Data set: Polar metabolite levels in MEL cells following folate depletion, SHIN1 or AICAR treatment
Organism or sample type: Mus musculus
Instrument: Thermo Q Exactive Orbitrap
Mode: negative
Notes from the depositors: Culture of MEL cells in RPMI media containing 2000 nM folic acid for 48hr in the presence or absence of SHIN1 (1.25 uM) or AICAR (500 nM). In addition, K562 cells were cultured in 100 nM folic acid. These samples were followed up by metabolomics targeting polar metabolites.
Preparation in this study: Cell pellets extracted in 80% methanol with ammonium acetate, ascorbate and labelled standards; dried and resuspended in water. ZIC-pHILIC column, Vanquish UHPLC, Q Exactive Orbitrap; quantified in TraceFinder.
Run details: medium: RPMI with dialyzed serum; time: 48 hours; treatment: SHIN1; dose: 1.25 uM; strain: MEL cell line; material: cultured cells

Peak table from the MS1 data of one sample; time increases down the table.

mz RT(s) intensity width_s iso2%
185.020 372 3.6e5 65 -
325.041 372 3.3e5 48 -
374.035 372 2.6e5 37 -
231.014 372 2.5e5 52 -
237.025 372 2.0e5 48 -
368.047 372 2.0e5 30 -
319.030 372 1.2e5 74 -
227.999 372 6.9e4 29 -
165.040 374 2.8e5 43 -
141.019 374 2.8e5 22 -
390.067 374 8.3e4 36 -
208.985 374 7.1e4 53 -
157.033 374 7.0e4 43 -
349.058 375 5.7e5 19 -
289.037 375 5.4e5 23 -
362.041 375 2.7e5 35 -
381.031 375 1.4e5 23 -
288.041 375 1.1e5 23 -
351.020 375 9.9e4 30 -
281.014 375 7.9e4 23 -
348.062 377 1.8e5 14 -
369.007 377 8.5e4 19 -
382.062 377 7.6e4 27 -
247.063 377 7.3e4 17 -
129.024 377 6.5e4 20 -
226.996 378 8.8e5 27 -
364.052 378 3.3e5 29 -
228.993 378 3.0e5 26 -
174.012 378 2.7e5 32 -
209.030 378 2.0e5 38 -
73.029 378 7.2e4 46 -
295.030 378 6.1e4 29 -
203.082 379 6.8e5 19 -
393.050 379 4.6e5 33 -
321.063 379 3.6e5 23 -
353.036 379 2.4e5 36 -
115.999 379 1.4e5 78 -
401.057 379 1.2e5 29 -
357.056 379 1.1e5 40 -
255.012 379 7.4e4 32 -
163.017 379 6.5e4 48 -
419.063 381 1.7e5 14 -
243.014 381 1.6e5 35 -
373.062 381 1.1e5 29 -
381.048 381 1.1e5 33 -
113.991 381 6.3e4 27 -
337.041 382 2.6e5 42 -
256.019 382 1.1e5 45 -
410.057 382 9.3e4 24 -
292.031 382 7.9e4 33 -
156.030 384 9.0e5 61 -
133.014 384 8.4e5 30 -
236.004 384 7.6e5 71 -
229.082 384 4.3e5 40 -
148.043 384 3.0e5 20 -
153.067 384 1.4e5 14 -
327.056 384 9.8e4 37 -
401.100 384 7.7e4 13 -
373.105 384 6.5e4 17 -
154.057 385 3.7e5 20 -
308.025 385 1.2e5 46 -
321.046 385 8.3e4 30 -
178.072 388 6.4e4 33 -
255.018 390 3.2e5 58 -
260.046 390 2.0e5 40 -
165.029 390 1.3e5 61 -
187.042 391 4.6e5 39 -
100.040 391 9.9e4 39 -
163.032 392 6.3e4 19 -
335.042 394 7.3e5 59 -
334.046 394 1.8e5 56 -
186.045 394 1.3e5 36 -
319.047 394 9.6e4 6 -
85.999 394 8.9e4 10 -
90.971 394 6.8e4 55 -
261.042 395 8.9e5 40 -
139.051 395 2.1e5 17 -
157.062 397 3.7e5 16 -
212.067 398 1.9e5 17 -
354.068 401 8.3e4 49 -
222.098 403 4.6e5 16 -
394.116 403 6.1e4 16 -
309.046 404 2.1e5 47 -
266.998 404 9.1e4 57 -
425.057 404 7.3e4 62 -
362.053 407 3.2e5 22 -
253.031 407 1.4e5 49 -
199.036 408 1.3e5 68 -
361.057 408 9.0e4 23 -
270.101 413 1.3e5 52 -
334.058 414 3.6e5 18 -
333.062 414 8.5e4 30 -
300.036 417 4.9e5 63 -
117.004 417 1.4e5 55 -
248.002 419 7.3e4 34 -
306.063 425 7.9e5 15 -
305.067 425 1.9e5 15 -
305.099 425 8.9e4 17 -
134.046 427 7.1e5 15 -
224.004 427 1.1e5 31 -
215.067 427 9.3e4 15 -
283.078 427 7.1e4 16 -
205.994 427 6.6e4 24 -
278.068 427 6.5e4 13 -
141.017 429 4.5e5 26 -
99.006 429 2.8e5 40 -
174.992 429 1.6e5 21 -
208.009 429 1.6e5 33 -
242.015 429 1.5e5 29 -
212.004 429 1.0e5 24 -
203.023 429 6.1e4 15 -
201.025 432 8.5e5 21 -
231.050 434 8.3e5 11 -
258.061 434 6.8e5 14 -
302.051 434 3.2e5 16 -
287.051 434 2.9e5 14 -
259.057 434 1.9e5 34 -
100.004 434 1.4e5 19 -
202.011 436 9.4e5 9 -
260.040 436 9.2e5 11 -
293.051 436 8.6e5 14 -
250.020 436 8.6e5 9 -
146.046 436 7.3e5 11 -
335.062 436 6.3e5 14 -
300.072 436 6.0e5 11 -
334.041 436 5.7e5 9 -
265.002 436 5.4e5 9 -
320.042 436 5.4e5 9 -
202.035 436 5.1e5 9 -
186.956 436 4.8e5 11 -
286.056 436 4.6e5 9 -
379.051 436 4.6e5 11 -
156.030 436 4.2e5 14 -
119.035 436 3.9e5 23 -
361.041 436 3.7e5 9 -
332.062 436 3.5e5 16 -
187.039 436 3.4e5 11 -
139.015 436 3.2e5 11 -
192.051 436 3.0e5 7 -
274.056 436 2.8e5 14 -
232.046 436 2.7e5 14 -
155.046 436 2.5e5 14 -
364.088 436 2.5e5 11 -
90.027 436 2.3e5 9 -
284.041 436 2.1e5 7 -
272.040 436 2.0e5 18 -
347.062 436 1.9e5 9 -
111.020 436 1.6e5 7 -
429.078 436 1.6e5 25 -
255.061 436 1.4e5 9 -
118.014 439 9.6e5 11 -
399.078 439 9.2e5 7 -
408.058 439 9.2e5 7 -
189.004 439 8.7e5 9 -
83.014 439 8.0e5 11 -
397.038 439 7.7e5 9 -
128.983 439 7.7e5 14 -
350.109 439 7.6e5 9 -
117.019 439 7.6e5 21 -
263.040 439 7.5e5 11 -
125.996 439 7.0e5 9 -
128.007 439 6.8e5 11 -
200.020 439 6.6e5 11 -
322.041 439 6.1e5 11 -
72.993 439 5.8e5 14 -
139.999 439 5.7e5 11 -
407.063 439 5.1e5 7 -
247.026 439 4.8e5 9 -
364.050 439 4.8e5 11 -
171.041 439 4.7e5 14 -
101.005 439 4.6e5 9 -
161.045 439 4.6e5 11 -
344.062 439 4.4e5 9 -
259.009 439 4.3e5 11 -
193.035 439 3.9e5 11 -
142.014 439 3.8e5 14 -
77.013 439 3.6e5 9 -
236.041 439 3.3e5 11 -
199.024 439 3.3e5 9 -
290.051 439 3.3e5 11 -
260.077 439 3.2e5 11 -
333.046 439 3.1e5 14 -
295.067 439 3.1e5 11 -
251.040 439 2.6e5 11 -
170.009 439 2.5e5 11 -
246.061 439 2.5e5 14 -
126.019 439 2.5e5 16 -
204.015 439 2.4e5 11 -
256.046 439 2.4e5 11 -
316.067 439 2.4e5 14 -
113.024 439 2.3e5 25 -
128.011 439 2.3e5 9 -
373.088 439 2.3e5 9 -
331.030 439 2.2e5 9 -
153.019 439 2.2e5 9 -
184.025 439 2.1e5 11 -
231.062 439 2.1e5 11 -
377.036 439 1.8e5 11 -
258.024 439 1.7e5 9 -
292.067 439 1.7e5 21 -
289.056 439 1.6e5 11 -
204.051 439 1.6e5 9 -
269.027 439 1.6e5 9 -
73.029 439 1.5e5 14 -
152.035 439 1.4e5 9 -
427.063 439 1.4e5 9 -
248.077 439 1.4e5 11 -
140.035 439 9.4e4 21 -
148.985 441 8.7e5 11 -
275.040 441 8.6e5 14 -
349.041 441 8.0e5 11 -
76.012 441 7.8e5 11 -
218.030 441 6.7e5 14 -
245.030 441 6.6e5 14 -
219.014 441 6.0e5 14 -
245.011 441 4.6e5 9 -
238.020 441 4.5e5 11 -
116.983 441 4.5e5 11 -
160.025 441 4.0e5 21 -
86.001 441 4.0e5 9 -
291.034 441 3.3e5 14 -
393.048 441 3.2e5 9 -
243.014 441 3.1e5 11 -
131.035 441 3.1e5 11 -
88.988 441 2.6e5 21 -
262.028 441 2.5e5 23 -
339.056 441 2.2e5 9 -
162.040 441 2.1e5 23 -
271.007 441 2.1e5 11 -
173.056 441 2.0e5 9 -
264.072 441 2.0e5 16 -
406.043 441 1.6e5 18 -
189.040 441 1.6e5 14 -
348.037 441 1.5e5 9 -
362.073 441 1.4e5 16 -
321.046 441 1.3e5 9 -
288.036 441 1.1e5 14 -
403.033 441 9.5e4 18 -
512.088 441 7.2e4 9 -
329.062 443 9.2e5 11 -
275.021 443 8.3e5 14 -
367.051 443 7.6e5 11 -
387.037 443 6.3e5 11 -
231.014 443 5.8e5 16 -
303.035 443 4.8e5 11 -
423.058 443 4.8e5 9 -
221.066 443 4.4e5 16 -
71.014 443 4.4e5 16 -
323.061 443 4.1e5 14 -
116.035 443 3.1e5 18 -
281.051 443 1.9e5 9 -
317.051 443 1.4e5 9 -
305.014 443 1.4e5 11 -
242.030 443 1.2e5 14 -
234.033 443 1.2e5 7 -
228.051 443 1.1e5 14 -
270.101 443 8.7e4 11 -
273.025 443 8.2e4 16 -
504.079 444 1.5e5 8 -
376.032 445 8.7e5 9 -
133.014 445 8.3e5 25 -
361.022 445 6.0e5 11 -
388.052 445 4.7e5 11 -
348.025 445 2.9e5 9 -
374.041 445 2.7e5 9 -
353.046 445 2.7e5 9 -
333.026 445 2.2e5 11 -
198.002 445 2.0e5 9 -
123.902 445 2.0e5 23 -
217.016 445 1.7e5 16 -
368.046 445 1.5e5 11 -
360.025 445 1.2e5 9 -
390.036 448 7.8e5 9 -
315.016 448 5.9e5 9 -
113.996 448 4.8e5 11 -
345.027 448 4.7e5 14 -
335.042 448 4.2e5 14 -
363.037 448 3.5e5 11 -
141.030 448 2.1e5 16 -
379.032 448 1.7e5 9 -
409.043 448 1.3e5 14 -
341.036 448 1.0e5 11 -
321.027 448 7.5e4 11 -
289.020 450 7.0e5 27 -
85.029 450 5.1e5 21 -
294.993 450 4.1e5 11 -
99.020 450 4.0e5 11 -
372.970 450 3.0e5 11 -
405.048 450 2.9e5 11 -
293.175 450 2.2e5 50 -
220.046 450 1.5e5 11 -
179.056 450 1.2e5 18 -
96.977 450 1.2e5 25 -
121.029 450 1.2e5 18 -
461.074 450 1.1e5 9 -
334.047 450 1.1e5 9 -
135.971 450 1.0e5 11 -
100.004 450 1.0e5 14 -
144.975 450 7.0e4 11 -
247.045 452 9.0e5 11 -
304.035 452 8.5e5 11 -
259.093 452 5.8e5 14 -
285.072 452 5.1e5 11 -
288.072 452 3.5e5 14 -
277.056 452 3.3e5 25 -
215.019 452 2.8e5 25 -
397.062 452 2.7e5 9 -
395.046 452 2.5e5 9 -
263.021 452 2.2e5 9 -
237.124 452 2.1e5 50 -
374.053 452 2.0e5 9 -
172.958 452 1.9e5 14 -
391.571 452 1.5e5 16 -
144.006 452 1.4e5 11 -
98.024 452 1.4e5 18 -
130.051 452 1.3e5 14 -
306.046 452 1.3e5 9 -
204.027 452 1.3e5 9 -
201.051 452 9.6e4 11 -
86.025 452 9.2e4 9 -
112.040 452 6.9e4 9 -
320.062 455 8.6e5 43 -
288.053 455 8.0e5 9 -
189.021 455 6.5e5 11 -
144.030 455 4.4e5 16 -
784.152 455 3.3e5 14 -
171.030 455 2.9e5 27 -
375.073 455 2.8e5 9 -
364.081 455 2.6e5 9 -
209.030 455 2.4e5 21 -
293.032 455 2.3e5 9 -
212.075 455 2.2e5 9 -
287.057 455 2.2e5 9 -
299.040 455 2.0e5 14 -
188.024 455 2.0e5 9 -
202.048 455 2.0e5 11 -
185.056 455 1.7e5 18 -
290.032 455 1.6e5 9 -
111.020 455 1.5e5 11 -
286.970 455 1.1e5 9 -
189.051 455 9.5e4 11 -
158.993 455 9.0e4 14 -
259.045 455 7.1e4 11 -
114.019 457 6.2e5 18 -
208.993 457 5.6e5 27 -
189.090 457 2.7e5 11 -
207.996 457 1.6e5 25 -
153.019 459 5.5e5 16 -
105.031 459 3.9e5 11 -
105.012 459 3.7e5 16 -
105.005 459 2.0e5 16 -
214.035 459 1.9e5 23 -
211.045 461 7.5e5 11 -
105.028 461 6.4e5 9 -
105.007 461 4.8e5 7 -
187.072 461 3.4e5 16 -
219.046 461 2.8e5 18 -
144.999 461 1.8e5 14 -
130.019 461 1.7e5 9 -
219.119 461 1.5e5 14 -
251.040 461 1.5e5 23 -
105.281 461 1.4e5 9 -
105.544 461 1.3e5 9 -
96.969 461 1.2e5 23 -
72.993 464 7.5e5 14 -
330.979 464 6.3e5 14 -
119.035 464 5.4e5 14 -
333.045 464 3.7e5 25 -
297.046 464 3.7e5 18 -
164.986 464 2.3e5 18 -
215.067 464 2.2e5 27 -
146.975 464 2.1e5 11 -
207.034 464 1.8e5 25 -
219.022 466 7.0e5 18 -
105.026 466 4.2e5 14 -
149.045 466 3.7e5 11 -
105.009 466 3.5e5 14 -
328.078 466 3.1e5 18 -
105.046 466 2.9e5 9 -
105.032 466 2.2e5 11 -
354.093 466 1.4e5 18 -
318.046 468 6.5e5 14 -
101.005 468 2.3e5 16 -
222.038 468 1.7e5 18 -
240.014 471 4.4e5 21 -
388.052 471 3.9e5 16 -
291.035 471 3.8e5 18 -
247.045 471 3.7e5 18 -
294.082 471 3.6e5 14 -
297.009 471 3.6e5 25 -
193.046 471 2.3e5 11 -
189.040 471 1.8e5 11 -
393.078 471 1.4e5 16 -
189.051 471 1.3e5 21 -
375.074 471 1.2e5 9 -
144.975 471 6.5e4 11 -
319.047 473 4.0e5 27 -
127.040 473 3.9e5 14 -
216.051 473 3.8e5 30 -
255.062 473 3.8e5 11 -
